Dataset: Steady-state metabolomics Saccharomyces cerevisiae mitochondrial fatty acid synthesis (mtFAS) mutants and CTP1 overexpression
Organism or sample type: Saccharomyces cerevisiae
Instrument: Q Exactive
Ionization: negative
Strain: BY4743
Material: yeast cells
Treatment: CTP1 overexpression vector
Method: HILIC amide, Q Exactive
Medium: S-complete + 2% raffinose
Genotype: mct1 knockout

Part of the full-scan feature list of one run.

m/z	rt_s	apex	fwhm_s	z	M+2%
168.991	748	1.1e7	5	-	-
442.156	749	1.0e7	9	-	-
558.123	749	5.4e6	4	1	10
1004.219	749	5.6e6	6	1	-
96.963	750	1.6e7	7	-	-
272.000	750	1.5e7	5	-	-
760.079	750	9.3e6	5	-	-
441.072	750	4.3e6	6	-	-
782.060	750	4.0e6	5	-	-
721.181	750	6.9e6	12	-	-
439.110	750	6.5e6	3	-	-
237.028	750	1.1e7	5	1	-
179.062	750	3.8e6	2	-	-
134.047	751	1.2e7	20	-	-
171.028	751	3.4e6	13	-	-
560.048	752	7.2e6	10	-	-
158.926	752	3.9e6	17	-	-
378.089	752	3.5e6	12	-	-
439.045	752	5.2e6	8	-	-
223.071	752	3.4e6	11	-	-
216.928	753	1.2e7	17	-	-
180.060	753	1.1e7	11	-	-
379.082	753	8.7e6	12	1	-
96.973	753	1.2e7	6	-	-
85.030	753	1.0e7	11	-	-
87.009	753	7.0e6	12	-	-
73.029	753	6.3e6	11	-	-
694.977	753	4.3e6	11	-	-
404.104	753	7.8e6	11	1	-
232.902	753	4.1e6	16	-	-
705.207	754	1.1e7	10	1	11
251.077	754	1.0e7	9	-	-
194.946	754	9.1e6	12	-	-
96.968	754	7.3e6	7	-	-
819.156	754	5.9e6	11	-	-
683.225	754	1.4e7	8	1	9
803.182	754	1.1e7	9	1	14
90.028	754	3.1e6	10	-	-
387.114	754	7.6e6	10	1	-
311.098	754	5.5e6	9	1	-
